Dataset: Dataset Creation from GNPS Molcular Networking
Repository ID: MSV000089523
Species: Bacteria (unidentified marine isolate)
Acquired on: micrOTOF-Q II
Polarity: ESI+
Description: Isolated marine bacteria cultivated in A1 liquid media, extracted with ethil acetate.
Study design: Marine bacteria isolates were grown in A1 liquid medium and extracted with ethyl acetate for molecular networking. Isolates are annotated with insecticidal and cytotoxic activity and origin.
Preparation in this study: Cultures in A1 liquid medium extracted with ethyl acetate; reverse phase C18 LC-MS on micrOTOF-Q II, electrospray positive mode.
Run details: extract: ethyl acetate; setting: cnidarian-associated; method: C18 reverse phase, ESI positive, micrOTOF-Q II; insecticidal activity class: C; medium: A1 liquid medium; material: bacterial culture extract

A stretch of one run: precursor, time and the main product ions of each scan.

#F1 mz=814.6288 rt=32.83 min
95.0774 2
97.0885 2
265.1662 2
309.1900 3
339.3198 3
340.3179 3
353.2329 3
355.2039 2
383.3458 3
384.3517 5
427.3883 3
547.3104 4
797.5972 22
798.6002 30
799.6064 12
800.6104 5
808.0912 3
814.6213 100

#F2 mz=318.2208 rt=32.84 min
143.0799 1
159.1486 1
248.1477 1
259.1271 2
260.1423 3
262.1515 4
264.1812 5
272.1451 2
274.1590 4
275.1626 3
276.1691 4
289.1705 2
302.1802 5
304.1960 4
309.6933 1
316.1988 7
316.6601 2
318.2206 100

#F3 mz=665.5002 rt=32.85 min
117.0899 71
283.2919 25
291.2204 43
311.2906 66
329.2381 25
341.3335 100
349.2646 29
350.2580 27
382.2637 20
387.2742 68
407.2903 52
425.2985 21
465.3615 28
540.3967 38
619.3556 25
662.4702 59
663.4446 72
663.6204 40

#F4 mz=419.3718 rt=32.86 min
110.0617 33
190.1246 37
262.1573 36
295.2322 70
308.2406 32
311.2469 36
312.1877 32
340.2800 37
346.2374 55
347.1889 40
348.6925 38
361.2361 32
369.2421 56
387.1994 61
388.3084 53
404.1813 32
404.3240 43
417.3386 100

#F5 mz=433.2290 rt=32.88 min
111.0770 11
285.2815 14
327.1889 13
337.1689 23
338.1761 21
345.2231 16
353.1866 21
369.1569 16
370.1541 42
385.2661 35
403.1793 46
418.2049 100
419.2060 17
419.3778 25
420.1966 17
430.3423 14
431.3279 16
431.4193 14

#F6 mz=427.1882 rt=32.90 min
93.0476 6
124.0217 18
125.0300 9
132.0786 25
133.0920 6
162.0439 10
296.6804 6
338.7327 9
345.0974 6
353.3059 8
362.3355 6
368.3331 10
379.2300 7
385.2471 6
395.2328 10
424.3729 7
425.3012 35
427.1898 100

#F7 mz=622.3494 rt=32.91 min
116.0582 6
352.1828 8
355.2199 6
370.1469 21
371.2487 14
385.1706 37
386.1771 10
402.1790 13
403.1848 41
404.1799 11
416.1803 7
417.2070 4
418.2072 100
419.2062 30
420.2023 10
433.2284 86
434.2284 18
620.3234 5

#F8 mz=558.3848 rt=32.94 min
273.1482 8
288.1721 28
289.1747 8
299.1529 6
313.1698 6
314.1769 9
315.1854 7
327.1825 8
329.2030 6
345.2319 8
355.2145 17
385.2623 100
386.2640 30
387.2735 10
472.2727 8
502.3188 20
503.3197 7
558.3815 65

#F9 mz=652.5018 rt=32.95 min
101.0571 3
117.0849 2
133.0857 3
171.1364 4
297.2690 3
309.1832 6
309.2722 7
313.3126 14
353.2103 4
357.3370 15
371.2294 3
415.2524 16
551.4478 4
595.4827 5
635.4625 2
639.5009 100
640.5118 4
652.4926 74

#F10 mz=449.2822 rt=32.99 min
109.0944 1
131.0252 11
132.0271 1
213.1028 1
269.1292 10
270.1294 2
287.1775 1
295.1719 1
296.2156 1
308.2384 1
367.2068 19
368.2048 4
369.2032 1
447.3522 3
447.7614 1
449.2809 100

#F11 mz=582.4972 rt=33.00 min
97.0946 8
111.1163 8
117.0913 8
118.0636 7
285.2748 18
315.2905 100
316.2918 15
333.3076 14
334.1878 8
343.3287 9
349.2822 8
371.2298 32
373.3361 20
380.1672 9
565.4668 36
567.4410 12
579.5405 10
580.5759 37

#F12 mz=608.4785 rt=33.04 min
95.0831 5
109.1057 7
133.0820 5
227.2068 4
309.2797 7
311.2961 4
313.3072 12
327.1892 6
357.3304 12
371.2282 19
387.2000 7
417.2308 5
435.1645 4
551.4522 6
592.4589 4
595.4779 100
606.6022 7
608.4705 53

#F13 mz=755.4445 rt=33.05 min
117.0901 9
174.1319 12
311.3302 13
312.3359 8
347.2498 33
384.2549 9
387.2716 8
409.1738 9
550.3311 14
551.3059 15
552.3010 9
564.2894 9
566.3140 100
567.3193 46
568.3193 12
752.6592 21
753.4199 19
753.6714 11

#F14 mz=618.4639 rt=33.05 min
99.0731 5
105.0637 5
260.1317 6
313.3102 5
317.1515 5
356.1875 8
371.1347 5
376.2854 5
401.2405 5
417.1868 9
439.7518 6
525.3706 5
586.3987 5
593.3798 8
598.4722 7
615.4360 12
616.4427 12
618.4550 100

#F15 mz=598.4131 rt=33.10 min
133.0915 3
280.9144 4
356.1777 4
366.7394 3
391.1738 4
395.2373 5
396.2635 3
411.2794 10
415.2512 5
425.2879 8
426.2982 5
568.3630 32
569.3600 13
582.3743 11
583.3800 7
596.3583 4
596.5283 6
598.4139 100

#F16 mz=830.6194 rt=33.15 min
99.0723 7
105.0621 6
293.6886 5
310.2657 5
311.2921 100
312.3004 55
313.3039 12
322.7132 7
347.2446 11
363.2445 7
367.2644 7
446.7608 5
530.1031 5
628.3363 5
813.6175 5
814.6163 20
815.6088 10
830.6111 53

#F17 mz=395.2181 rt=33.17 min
93.0544 5
94.0589 5
97.0069 3
106.0629 2
117.0605 3
119.0670 2
124.0204 100
125.0202 10
126.0248 4
130.0645 4
132.0788 13
136.0184 3
138.0394 2
144.0806 4
206.0986 5
313.1313 6
393.3237 5
395.2166 57

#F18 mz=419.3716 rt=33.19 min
95.1006 36
264.1830 44
274.1534 32
278.1979 38
291.1644 29
292.2383 27
308.2262 27
334.1651 28
360.3542 27
362.2868 50
366.2950 30
374.2845 30
383.2342 28
387.2498 35
387.3358 32
389.2430 31
417.1006 30
417.2876 100

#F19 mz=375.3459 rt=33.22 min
108.0395 15
125.1058 16
128.0601 14
130.0157 14
270.1691 17
272.1610 18
274.1499 13
276.1753 26
294.1738 45
302.1895 19
304.2148 23
332.2300 13
335.1357 17
345.2509 14
351.1465 100
352.1502 38
353.1412 68
373.2527 55

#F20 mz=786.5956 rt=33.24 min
277.7272 4
311.2917 100
312.2946 24
313.3147 5
365.2980 3
371.2340 2
387.2802 3
443.3441 4
506.8149 3
544.3392 2
565.4351 3
599.8729 3
741.5408 2
769.5642 14
770.5567 8
771.5685 13
772.6148 3
786.5846 70

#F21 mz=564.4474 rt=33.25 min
109.1230 15
158.1155 11
296.2344 12
309.2712 28
310.2859 18
311.2995 19
345.2033 16
347.2394 15
371.2427 12
378.2027 14
401.2000 22
436.0409 11
461.7397 11
540.3411 14
547.4078 11
551.4659 16
562.3181 35
562.5254 100

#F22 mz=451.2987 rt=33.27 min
117.0606 1
125.1043 1
131.0281 14
269.1213 2
270.2304 1
295.1818 5
296.1820 2
351.2076 17
352.2102 3
353.2107 3
369.2158 9
370.2194 2
371.2251 1
380.3206 2
432.6578 1
449.2885 2
449.3991 2
451.2950 100

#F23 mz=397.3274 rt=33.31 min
105.0696 8
108.0776 5
117.0580 4
125.0103 6
130.0551 4
279.7198 4
311.1633 5
312.1735 4
313.1782 5
354.2021 4
355.1870 4
369.1834 4
376.2205 4
384.2216 6
394.3333 4
395.2209 5
395.3618 4
397.3307 100

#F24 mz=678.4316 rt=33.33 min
109.0945 5
130.1578 100
131.1621 13
271.2138 4
272.6954 4
283.1772 4
291.2175 4
311.2975 4
372.3175 4
379.2734 4
411.2986 4
502.3513 4
516.3420 4
552.3819 4
661.4304 4
665.5148 14
675.4913 17
676.4928 9

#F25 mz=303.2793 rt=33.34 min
91.0499 2
94.0633 4
105.0702 2
106.0851 2
107.0564 2
119.0578 5
120.0789 4
121.0695 4
134.1078 1
147.0894 1
221.2500 2
246.1214 2
258.1271 1
261.1636 1
272.1325 2
274.1571 1
286.1339 1
303.2779 100

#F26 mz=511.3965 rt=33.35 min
103.0907 2
272.1389 2
277.0665 3
281.2011 2
291.1800 8
326.2765 2
328.2950 2
356.3172 2
370.3400 2
397.4042 2
400.3938 2
457.2293 3
471.0876 3
508.4835 15
509.1212 2
509.3287 4
509.4856 16
511.3953 100

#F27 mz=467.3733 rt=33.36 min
270.2379 3
280.0345 3
283.1755 6
301.2738 6
310.2544 4
315.0540 3
317.6595 4
340.2828 3
368.3320 4
370.2432 3
380.3558 4
384.3611 3
411.2959 3
425.1360 4
435.2696 3
464.4022 8
465.4268 20
467.3770 100

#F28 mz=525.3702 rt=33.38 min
95.1017 1
133.0810 2
270.3136 1
271.3334 1
289.1319 3
310.2401 2
327.2130 3
359.1923 2
360.2120 1
362.1447 1
424.3925 1
452.3544 1
507.4024 2
508.4082 2
509.3951 2
522.5692 15
523.5712 9
525.3729 100

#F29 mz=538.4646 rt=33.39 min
271.2549 10
272.2375 10
285.2818 15
312.2577 6
325.2612 6
329.3041 70
330.3104 10
339.2809 6
345.2227 6
388.3446 6
395.2706 7
463.3947 9
510.4998 6
521.4392 15
535.3694 10
535.5017 15
536.3367 39
536.5187 100

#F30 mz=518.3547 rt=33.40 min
116.0514 2
118.0621 5
132.0794 5
174.1279 3
289.1757 2
320.1300 2
347.2542 2
414.2869 2
432.2436 2
462.2900 88
463.2931 26
464.2918 7
516.3549 6
518.3513 100

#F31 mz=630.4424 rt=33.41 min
283.2625 8
371.2436 21
385.2609 26
415.2551 9
427.3158 8
568.3709 58
569.3668 17
596.4014 8
598.4091 100
599.4190 63
600.3929 21
601.3873 12
602.4166 8
613.3675 14
614.3695 9
615.3697 9
628.4905 13
630.4357 90

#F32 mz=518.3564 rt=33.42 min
118.0680 4
132.0789 5
158.0953 2
174.1301 4
278.0815 2
287.1517 2
315.1829 3
414.2919 4
432.2427 2
462.2917 99
463.2946 35
464.2864 4
516.3456 6
516.4560 6
518.3540 100

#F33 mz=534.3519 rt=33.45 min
118.0622 9
174.1292 4
289.1230 4
303.1448 8
338.3308 4
345.2422 4
361.2468 4
362.2704 4
391.2769 5
447.2967 5
462.2867 5
464.2899 4
478.2832 8
479.2959 5
531.4562 9
532.3402 19
532.4655 29
534.3489 100

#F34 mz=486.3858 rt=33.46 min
132.0789 2
289.1260 4
290.1700 2
298.1477 2
302.2789 3
313.2560 3
317.1877 2
328.1868 3
341.2047 4
357.2285 10
359.2451 3
368.1530 2
400.3091 2
414.4903 2
468.4528 2
483.4822 6
484.4842 64
486.3888 100

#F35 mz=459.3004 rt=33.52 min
285.1335 7
286.1429 13
299.1529 13
315.1508 14
323.1583 5
334.2469 12
355.2128 28
356.2174 8
357.2305 42
358.2295 12
371.2108 45
372.2126 7
413.2935 43
414.2909 10
427.2722 17
441.2886 8
442.2893 12
459.2992 100

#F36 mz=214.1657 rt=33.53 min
93.0473 22
108.0548 35
115.0499 100
116.0952 41
117.0629 81
118.0629 32
118.8934 14
128.0599 36
130.0699 54
139.0488 29
144.0734 33
157.0844 54
166.0639 46
168.0866 59
183.0149 9

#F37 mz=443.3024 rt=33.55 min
266.1862 1
279.1870 1
285.1355 2
286.1395 2
299.1532 3
311.1604 1
313.1689 6
314.1670 1
320.2302 1
334.2474 3
369.2346 3
370.2227 2
385.2263 7
386.2345 2
387.2435 3
425.2991 1
441.2917 15
443.3044 100

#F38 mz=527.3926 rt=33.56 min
130.1574 3
133.0786 1
289.1476 1
290.1505 1
319.7422 1
327.7134 1
419.2571 2
448.2909 1
463.1636 1
471.2693 1
499.2803 1
508.4353 2
509.3828 2
511.4030 1
524.5217 21
525.5245 13
525.6959 2
527.3869 100

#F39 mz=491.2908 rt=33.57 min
133.0889 5
269.1076 7
287.1289 10
313.1313 6
315.1482 6
327.1554 5
343.1837 18
371.2142 12
428.2754 11
442.2879 6
445.2842 44
446.2785 7
457.2843 59
458.2848 21
459.2639 13
488.4259 10
489.4173 13
491.2888 100

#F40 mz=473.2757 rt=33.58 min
116.0477 10
292.1165 7
315.1479 7
339.1611 11
357.1988 8
371.2103 14
372.2151 12
373.2209 63
374.2340 8
417.2096 10
428.2881 7
429.2742 7
441.2486 14
443.2690 8
470.4664 24
471.1029 92
471.4713 30
473.2772 100

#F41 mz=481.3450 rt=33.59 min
133.0805 2
268.2069 2
283.1645 2
298.2710 2
310.2418 2
311.3004 8
312.2965 9
314.2903 2
327.1817 2
354.3094 2
404.7732 2
439.1363 2
454.4187 2
463.3908 3
478.4464 4
479.2619 2
479.4442 14
481.3499 100

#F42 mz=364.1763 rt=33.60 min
108.0400 1
110.0187 2
118.0630 1
124.0199 6
134.0886 2
135.0169 3
136.0363 3
166.0643 1
167.9875 6
169.9939 2
280.2007 1
282.1647 1
305.1607 1
346.2632 2
347.2329 3
350.1957 1
362.2802 9
364.1716 100

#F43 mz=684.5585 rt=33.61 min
291.2120 8
299.0533 11
301.2755 54
302.2665 9
347.2502 10
359.0224 12
359.3108 23
377.3477 8
389.2642 9
415.2759 8
429.0784 21
430.1013 10
504.3203 10
521.3026 9
667.5306 35
668.5258 22
682.4000 8
684.5519 100

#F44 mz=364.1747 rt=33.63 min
109.0103 3
110.0228 1
111.0193 2
118.0021 2
124.0240 3
130.0624 1
135.0133 6
136.0189 1
167.9954 5
169.0000 1
252.1524 1
272.1942 2
282.1651 1
314.1743 1
320.2482 2
347.2328 4
362.2794 11
364.1756 100

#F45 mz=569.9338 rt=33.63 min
109.0969 24
117.0884 55
118.0754 30
313.2901 36
331.2412 28
342.1954 24
347.2618 34
371.2259 68
383.2638 25
387.2773 30
520.3411 100
521.3287 34
522.3143 28
537.9861 25
543.3024 29
551.4457 96
567.4201 57
567.5709 87

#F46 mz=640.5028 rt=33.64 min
117.0897 13
133.0911 12
270.7052 15
273.1826 19
315.2905 12
332.9791 12
343.2355 12
371.2147 27
434.2472 11
595.4409 12
622.5089 11
623.4941 48
624.5063 12
625.5182 14
637.6461 11
638.4678 12
638.5736 21
640.5097 100

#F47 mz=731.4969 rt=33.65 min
174.1297 6
347.2446 8
371.2432 22
372.2457 7
385.2634 36
386.2642 13
387.2790 9
558.3764 19
559.3868 5
701.4547 53
702.4540 29
703.4600 8
715.4673 5
716.4650 3
717.4818 4
728.5812 6
729.5111 11
731.5021 100

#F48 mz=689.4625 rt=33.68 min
289.1705 3
315.1880 4
329.1980 12
330.2115 9
343.2228 4
345.2300 38
346.2330 8
347.2498 7
516.3314 3
658.3888 3
659.4068 39
660.4075 16
661.4055 5
674.4266 4
675.4472 6
677.4558 5
687.4465 7
689.4645 100

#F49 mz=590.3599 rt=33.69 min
355.2082 14
356.2172 21
357.2219 8
360.2166 3
369.2283 18
371.2461 100
372.2485 33
373.2483 7
386.2593 10
402.2162 6
417.2329 21
534.3035 3
542.3601 4
572.3706 7
587.4604 6
588.3431 36
588.5330 22
590.3670 20

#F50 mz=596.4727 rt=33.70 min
283.1791 56
327.2118 52
347.2414 36
360.2187 49
369.2376 54
370.2211 33
532.3206 39
548.3148 34
549.3369 37
551.4329 34
552.3285 40
566.3679 71
568.3618 39
579.4755 46
580.4451 53
581.3909 55
593.5738 89
594.5875 100

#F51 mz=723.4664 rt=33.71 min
329.2004 79
330.2016 21
331.2245 12
345.2138 12
347.2470 33
348.2544 11
369.2343 24
387.2797 13
518.3129 12
675.4371 59
676.4377 29
677.4418 7
690.4618 100
691.4588 66
692.4628 19
706.4593 9
721.4331 30
723.4590 26

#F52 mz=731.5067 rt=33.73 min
174.1291 6
345.2313 3
371.2469 19
372.2497 6
385.2622 34
386.2656 9
387.2754 7
558.3813 10
559.3820 6
568.3663 4
569.3677 3
608.3958 4
701.4550 70
702.4594 36
703.4618 10
716.4796 7
717.4769 5
731.5016 100

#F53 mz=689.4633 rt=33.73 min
287.1531 5
315.1813 7
329.2024 25
330.2049 14
331.2094 5
343.2123 12
344.2175 6
345.2313 90
346.2354 17
347.2460 16
516.3372 5
659.4106 35
660.4070 29
661.4037 5
674.4297 7
675.4264 8
687.4659 5
689.4691 100

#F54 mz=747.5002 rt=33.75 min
341.3354 10
345.2325 10
361.2230 11
371.2337 7
387.2704 14
401.2646 10
544.3557 10
575.3860 7
685.4374 6
715.4450 8
717.4440 60
718.4537 30
719.4443 11
732.4639 18
733.4751 12
744.5750 10
745.4969 29
747.5020 100

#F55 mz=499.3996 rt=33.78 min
102.1201 1
121.0767 1
128.0363 1
130.1610 1
281.1723 1
286.2415 1
326.2962 2
330.3113 3
361.2202 1
370.3347 1
378.2030 1
412.3816 1
455.4389 1
480.3161 1
481.3543 1
496.4789 15
497.4839 17
499.3948 100

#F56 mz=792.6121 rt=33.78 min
130.1598 100
131.1664 12
292.7220 13
309.7950 13
369.2241 19
369.3790 17
382.8169 14
386.2349 18
394.7993 15
421.3121 14
446.2747 15
449.2307 14
556.3716 14
572.3597 15
574.3411 26
588.3495 29
589.3220 42
605.3587 20

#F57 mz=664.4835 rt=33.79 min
117.0855 10
283.2599 31
291.2020 9
311.2941 100
312.3006 14
327.0754 17
371.2326 9
383.1321 22
429.2646 8
439.1929 17
495.2520 15
496.2808 11
540.4012 10
551.3327 12
607.3829 19
608.3936 8
661.4766 9
662.4569 23

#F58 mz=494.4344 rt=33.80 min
117.1037 7
135.0986 9
161.1093 9
285.2728 26
286.2816 9
303.1994 9
304.1188 7
313.2740 6
321.1871 7
340.3097 13
343.3184 27
352.6751 7
366.3187 7
385.2520 7
424.3858 8
477.4077 17
478.4100 7
492.4533 100

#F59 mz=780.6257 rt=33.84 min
298.7254 7
305.7495 8
308.2849 6
312.7673 7
343.2699 7
348.2415 8
353.2585 10
389.2903 9
398.2567 7
404.2700 7
410.2511 6
443.0908 7
496.2805 7
545.3426 7
579.2933 6
728.3951 7
763.5168 8
780.6189 100

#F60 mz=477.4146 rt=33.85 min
175.1029 15
178.1060 21
271.2032 13
283.2650 100
285.1569 13
300.2268 15
310.2958 15
312.0580 13
334.2426 13
363.7105 13
421.3459 12
421.7301 14
439.1306 17
455.2516 14
460.3735 15
475.0973 85
475.4105 70
477.4142 50

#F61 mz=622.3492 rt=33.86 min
268.1684 25
283.7277 26
291.2051 34
304.1793 27
329.1619 28
331.1986 29
379.2144 25
399.1819 41
417.2115 32
418.2032 100
419.2087 24
433.2319 96
456.4733 24
492.2561 28
619.4489 29
619.5860 27
620.4064 86
620.6102 46

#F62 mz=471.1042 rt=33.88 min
116.0496 7
117.0531 1
172.1162 1
268.0193 2
270.0254 1
270.2250 1
286.0350 5
287.0509 1
288.0288 3
309.0442 1
395.1505 1
396.1502 1
397.1518 1
413.2268 1
468.4492 7
469.3309 1
469.4503 4
471.1028 100

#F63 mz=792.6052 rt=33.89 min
101.0607 3
130.1584 100
131.1663 13
369.3618 7
401.1910 5
557.2846 6
572.3067 23
573.3220 6
574.3002 14
575.2949 8
589.3110 72
590.3220 38
591.3124 16
592.3187 4
604.3315 32
605.3347 25
606.3359 11
792.5945 9

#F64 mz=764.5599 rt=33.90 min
101.0674 31
102.1252 100
103.1241 4
312.2579 4
331.2243 4
369.3668 6
544.3564 5
663.4165 4
715.4776 7
716.4662 8
730.4907 5
731.4774 7
745.4709 4
746.4462 4
747.5074 7
748.4841 4
761.4448 4
762.4770 14

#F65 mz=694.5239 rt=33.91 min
113.0813 15
115.0723 15
117.0920 16
309.2747 27
311.2987 100
347.2369 40
347.3594 14
349.2637 28
371.3497 16
385.2574 14
407.2888 18
473.0997 20
473.8468 15
495.2486 15
558.4001 16
621.4100 19
691.4977 26
692.4941 46

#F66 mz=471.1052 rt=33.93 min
116.0510 10
117.0512 1
128.1410 2
172.1143 2
268.0289 1
270.0193 1
286.0322 5
288.0321 2
309.0504 1
395.1636 1
397.1541 1
468.4685 1
471.1039 100

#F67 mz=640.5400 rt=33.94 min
273.1805 11
285.2859 28
315.2920 47
317.2792 11
320.0886 10
331.2484 11
341.3446 15
373.3357 26
385.3647 12
431.3792 13
505.3733 11
594.3226 11
623.5111 44
624.5123 38
627.4796 12
638.3239 12
638.5109 24
640.5421 100

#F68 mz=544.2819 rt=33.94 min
374.2853 2
380.2129 4
381.2176 20
382.2196 5
396.2375 9
397.2497 4
398.1814 4
411.1696 3
412.1731 2
417.1393 5
418.1399 4
432.1599 2
528.2277 2
529.3571 2
541.5475 3
542.2673 12
542.5469 9
544.2814 100

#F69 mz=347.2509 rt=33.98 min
98.9856 7
101.1030 12
110.0569 93
111.0564 8
260.1418 11
270.2853 10
276.1805 7
278.0783 10
286.2611 7
298.2480 8
302.1938 10
304.2511 7
316.1969 9
317.7088 13
330.1671 10
341.7034 9
345.2603 13
347.2483 100

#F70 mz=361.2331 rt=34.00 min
96.0434 36
98.0897 12
109.0111 17
119.0834 15
288.1588 16
290.0895 11
290.1741 12
300.1227 11
305.1571 24
311.2148 11
327.2965 11
330.2118 27
332.2304 19
344.2345 20
346.2323 22
355.2213 13
359.2605 29
361.2288 100

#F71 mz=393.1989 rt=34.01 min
134.0943 45
268.2116 46
292.2036 31
300.1755 33
307.1989 32
320.2370 46
326.0427 46
329.1752 33
350.2648 34
359.2416 39
361.2997 72
364.2338 35
366.3118 29
376.2747 33
385.7707 43
390.2159 41
391.3138 100
393.2010 90

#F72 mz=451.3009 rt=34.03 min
131.0209 10
279.6894 3
295.1815 4
299.2858 8
322.2332 3
345.2302 3
351.2081 24
352.2174 3
357.3351 4
360.1185 3
364.2404 4
369.2155 16
376.1656 3
433.3733 3
434.4016 2
436.4091 3
449.3839 9
451.2986 100

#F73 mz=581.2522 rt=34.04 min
301.2722 45
305.7593 28
311.3231 41
313.3123 38
370.3779 32
375.2081 30
378.2208 30
425.3262 30
447.2785 31
461.1357 30
486.5122 32
562.4487 30
566.2760 30
567.3090 52
569.7481 28
578.5548 72
579.4232 32
579.5673 100

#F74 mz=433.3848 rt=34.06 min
264.1695 47
279.2071 45
283.2519 100
284.2594 34
286.2253 27
290.1789 38
295.1757 53
303.1689 49
340.1550 28
355.2214 29
357.2274 26
361.2232 47
377.3118 26
378.3356 32
386.2524 38
415.2567 47
418.2246 49
431.3137 99
